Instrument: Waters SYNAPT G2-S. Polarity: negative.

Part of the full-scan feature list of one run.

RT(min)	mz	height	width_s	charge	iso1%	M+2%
2.68	465.130	6.8e3	12	1	27	-
2.68	180.810	9.0e2	314	-	-	-
2.73	505.145	2.1e3	9	1	38	-
2.79	255.137	8.7e3	12	1	16	-
2.79	355.025	7.5e3	12	1	25	5
2.79	393.023	1.2e3	159	-	-	-
2.79	323.099	8.4e2	17	-	-	-
2.79	440.021	6.8e2	12	-	-	-
2.89	561.168	1.1e4	11	-	-	-
3.02	179.962	6.5e2	391	-	-	-
3.50	381.030	6.3e2	171	-	-	-
3.85	283.157	1.5e4	14	1	17	-
3.85	383.045	1.1e4	14	1	30	10
3.85	407.034	1.2e3	276	-	-	-
3.85	491.157	7.6e2	95	-	-	-
3.85	658.151	6.0e2	156	-	-	-
3.85	351.119	6.0e2	17	-	-	-
4.18	740.215	7.0e2	52	-	-	-
4.18	491.172	6.2e2	271	-	-	-
4.33	817.195	1.7e3	14	1	52	-
4.56	793.205	9.5e2	15	1	32	-
4.61	867.192	7.3e2	12	-	-	-
4.77	769.212	1.8e3	20	1	51	14
4.89	966.296	6.1e2	257	-	-	-
5.00	822.218	1.1e3	9	-	-	-
5.00	798.226	1.1e3	12	-	-	-
5.10	745.269	2.0e3	9	-	-	-
5.15	819.209	2.6e3	18	1	47	-
5.20	848.224	1.0e3	12	-	-	-
5.25	769.213	7.4e3	14	-	-	-
5.25	748.231	5.7e3	14	1	45	-
5.25	688.233	2.7e3	11	1	42	-
5.30	798.229	5.0e3	11	1	45	-
5.30	738.228	1.4e3	11	-	-	-
5.30	173.936	7.4e2	356	-	-	-
5.38	745.221	1.0e3	26	1	71	-
5.43	807.199	1.3e4	9	1	38	10
5.43	806.193	1.1e3	9	-	-	-
5.48	795.219	1.3e3	20	1	56	16
5.53	824.234	8.6e3	9	1	47	12
5.53	774.237	8.6e3	15	1	40	11
5.53	714.237	4.1e3	15	1	38	7
5.53	764.235	3.9e3	12	1	37	-
5.58	857.194	6.0e4	12	1	42	-
5.68	771.227	4.2e3	18	1	49	-
5.73	800.243	1.4e4	14	1	41	10
5.73	883.201	5.1e3	14	1	50	13
5.73	740.244	4.8e3	11	1	40	-
5.78	833.204	2.3e4	11	1	40	10
5.78	782.203	5.1e3	14	1	48	-
5.78	850.239	1.7e3	23	1	42	17
5.86	736.212	4.3e3	11	-	-	-
5.91	860.214	1.5e3	9	-	-	-
5.91	808.208	7.4e2	17	1	47	-
5.91	247.716	6.0e2	293	-	-	-
5.96	758.211	2.6e3	12	-	-	-
6.06	826.249	3.7e3	15	1	55	15
6.06	712.224	1.4e3	9	-	-	-
6.06	821.225	1.3e3	23	1	49	-
6.06	766.250	1.2e3	15	1	52	-
6.16	859.209	4.6e3	15	1	50	16
6.16	762.221	8.4e2	14	1	66	-
6.21	339.072	5.5e4	14	1	18	5
6.21	325.061	4.3e4	14	1	19	5
6.21	311.050	1.4e4	17	1	17	4
6.21	501.125	8.0e3	14	1	33	8
6.21	745.219	2.7e3	9	-	-	-
6.21	235.012	2.6e3	14	-	-	-
6.21	297.040	2.2e3	23	1	20	-
6.21	505.159	1.8e3	14	-	-	-
6.21	353.081	1.5e3	17	1	29	-
6.21	367.092	1.3e3	14	1	16	-
6.21	221.001	1.3e3	20	-	-	-
6.21	381.102	1.2e3	14	-	-	-
6.21	421.067	1.1e3	14	-	-	-
6.21	222.923	1.1e3	20	-	-	-
6.21	797.232	8.2e2	29	1	47	-
6.21	491.155	8.2e2	20	-	-	-
6.21	515.136	8.2e2	17	-	-	-
6.21	397.077	7.1e2	29	-	-	-
6.21	477.145	7.0e2	14	-	-	-
6.21	186.971	6.8e2	17	-	-	-
6.21	667.263	6.1e2	420	1	42	-
6.26	800.243	2.3e4	14	1	43	10
6.26	740.243	9.3e3	14	1	36	-
6.26	771.226	3.3e3	11	1	48	-
6.34	885.214	7.7e2	17	-	-	-
6.39	747.283	3.9e4	14	1	38	-
6.39	687.285	3.2e4	14	-	-	-
6.39	784.218	1.2e3	23	1	49	-
6.44	850.240	6.7e4	12	1	44	12
6.44	790.241	2.8e4	12	1	45	11
6.44	791.191	9.3e2	20	-	-	-
6.54	750.246	1.5e4	12	1	42	10
6.54	690.248	7.2e3	12	1	39	-
6.54	859.209	2.4e3	23	1	46	-
6.59	355.024	1.3e3	34	-	-	-
6.65	876.246	2.4e3	15	1	56	-
6.65	773.289	1.0e3	12	-	-	-
6.70	885.217	2.9e3	14	1	54	-
